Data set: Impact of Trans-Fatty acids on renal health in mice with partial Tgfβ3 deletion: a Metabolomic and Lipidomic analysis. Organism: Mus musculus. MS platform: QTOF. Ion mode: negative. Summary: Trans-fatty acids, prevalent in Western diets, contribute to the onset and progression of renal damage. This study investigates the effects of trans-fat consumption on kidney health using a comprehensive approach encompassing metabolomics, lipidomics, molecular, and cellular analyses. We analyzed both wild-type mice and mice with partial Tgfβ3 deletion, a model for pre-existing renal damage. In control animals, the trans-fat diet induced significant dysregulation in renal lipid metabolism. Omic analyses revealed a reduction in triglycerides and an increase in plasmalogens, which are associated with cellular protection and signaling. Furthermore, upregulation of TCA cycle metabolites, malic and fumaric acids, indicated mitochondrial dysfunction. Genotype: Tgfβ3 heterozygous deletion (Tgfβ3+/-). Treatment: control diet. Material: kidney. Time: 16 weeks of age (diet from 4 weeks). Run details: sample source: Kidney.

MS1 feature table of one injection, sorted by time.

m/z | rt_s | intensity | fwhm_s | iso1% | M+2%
474.192 | 195 | 3.6e3 | 7 | - | -
365.237 | 195 | 2.4e3 | 9 | - | -
156.997 | 195 | 9.5e2 | 36 | - | -
760.439 | 196 | 1.4e3 | 27 | 51 | -
160.989 | 196 | 1.3e3 | 6 | - | -
438.297 | 197 | 2.8e3 | 10 | 23 | -
722.424 | 197 | 1.6e3 | 38 | 42 | -
738.421 | 197 | 1.2e3 | 10 | 47 | -
390.269 | 197 | 1.0e3 | 9 | - | -
606.040 | 198 | 3.2e3 | 441 | - | -
554.346 | 198 | 2.7e3 | 15 | 40 | -
602.345 | 198 | 1.2e3 | 35 | 45 | -
715.367 | 199 | 3.7e3 | 8 | 41 | -
618.341 | 199 | 2.1e3 | 16 | 33 | -
692.411 | 199 | 1.6e3 | 21 | 42 | -
604.359 | 199 | 1.3e3 | 18 | 42 | -
417.241 | 199 | 1.2e3 | 23 | - | -
504.310 | 199 | 1.1e3 | 13 | - | -
653.301 | 199 | 1.0e3 | 9 | - | -
448.977 | 199 | 1.0e3 | 117 | - | -
330.031 | 201 | 1.8e3 | 127 | - | -
330.954 | 202 | 1.4e3 | 114 | - | -
697.359 | 202 | 1.3e3 | 10 | 51 | -
432.279 | 203 | 1.2e3 | 10 | - | -
711.415 | 203 | 1.1e3 | 9 | 63 | -
61.989 | 203 | 9.5e2 | 59 | - | -
578.346 | 204 | 4.0e3 | 9 | - | -
253.218 | 204 | 1.7e3 | 21 | - | -
667.308 | 204 | 1.6e3 | 12 | - | -
580.360 | 204 | 1.4e3 | 37 | - | -
562.316 | 204 | 1.3e3 | 13 | - | -
415.192 | 204 | 1.2e3 | 19 | - | -
97.932 | 204 | 1.1e3 | 9 | - | -
297.244 | 205 | 1.6e3 | 14 | - | -
321.210 | 205 | 1.0e3 | 43 | - | -
738.453 | 206 | 1.9e3 | 18 | - | -
430.166 | 206 | 1.2e3 | 15 | - | -
195.913 | 206 | 9.7e2 | 52 | - | -
464.163 | 207 | 2.0e3 | 8 | 38 | 50
389.194 | 207 | 2.0e3 | 9 | - | -
419.240 | 207 | 1.4e3 | 14 | - | -
579.350 | 207 | 1.1e3 | 9 | - | -
698.238 | 207 | 1.0e3 | 11 | - | -
445.239 | 208 | 2.2e3 | 9 | 22 | -
634.371 | 209 | 2.0e3 | 18 | 34 | -
108.989 | 209 | 1.8e3 | 219 | - | -
648.387 | 209 | 1.4e3 | 14 | - | -
409.262 | 209 | 1.4e3 | 10 | - | -
466.331 | 210 | 2.8e3 | 15 | 21 | -
592.362 | 210 | 2.3e3 | 13 | 35 | -
152.979 | 210 | 2.1e3 | 432 | - | -
548.298 | 210 | 1.3e3 | 9 | - | -
510.284 | 210 | 1.3e3 | 25 | - | -
449.267 | 211 | 1.4e3 | 15 | - | -
576.332 | 211 | 1.1e3 | 17 | - | -
180.900 | 213 | 1.1e3 | 24 | - | -
792.465 | 213 | 1.1e3 | 23 | - | -
652.383 | 214 | 4.2e3 | 28 | 45 | -
530.288 | 214 | 1.4e3 | 9 | - | -
740.437 | 214 | 1.1e3 | 17 | - | -
825.441 | 214 | 1.0e3 | 12 | - | -
704.411 | 217 | 1.1e3 | 52 | - | -
708.411 | 218 | 1.3e3 | 25 | - | -
628.369 | 219 | 1.7e3 | 36 | - | -
490.179 | 220 | 3.1e3 | 9 | - | -
471.255 | 220 | 2.5e3 | 9 | 29 | -
511.304 | 220 | 2.3e3 | 14 | 38 | -
352.858 | 220 | 1.5e3 | 51 | - | -
638.367 | 220 | 1.5e3 | 14 | 35 | -
806.216 | 221 | 2.0e3 | 19 | 58 | -
180.919 | 221 | 1.4e3 | 213 | - | -
211.020 | 221 | 1.4e3 | 183 | - | -
754.450 | 221 | 1.4e3 | 21 | 40 | -
445.253 | 221 | 1.3e3 | 7 | - | -
551.086 | 222 | 1.0e3 | 133 | - | -
330.954 | 223 | 1.0e3 | 21 | - | -
129.976 | 223 | 1.0e3 | 48 | - | -
739.368 | 225 | 1.7e3 | 11 | 43 | -
564.331 | 225 | 1.6e3 | 12 | - | -
725.386 | 226 | 1.2e3 | 16 | - | -
299.259 | 226 | 1.0e3 | 8 | - | -
638.400 | 227 | 1.4e3 | 25 | - | -
473.163 | 229 | 3.3e3 | 9 | - | -
518.161 | 229 | 2.5e3 | 10 | 40 | -
579.227 | 229 | 1.9e3 | 9 | - | -
666.218 | 229 | 1.7e3 | 5 | - | -
475.229 | 229 | 1.5e3 | 8 | - | -
283.243 | 229 | 1.5e3 | 9 | - | -
504.182 | 230 | 4.2e3 | 8 | 27 | -
684.409 | 230 | 4.1e3 | 13 | 39 | -
580.234 | 230 | 3.9e3 | 10 | 34 | 21
489.207 | 230 | 2.9e3 | 9 | - | -
625.232 | 230 | 2.9e3 | 11 | 36 | -
461.214 | 230 | 2.5e3 | 10 | 27 | -
578.284 | 230 | 2.4e3 | 11 | 39 | -
640.349 | 230 | 1.7e3 | 19 | - | -
611.259 | 230 | 1.6e3 | 9 | - | -
678.362 | 230 | 1.5e3 | 9 | - | -
463.135 | 230 | 1.1e3 | 10 | - | -
596.279 | 231 | 1.6e3 | 9 | - | -
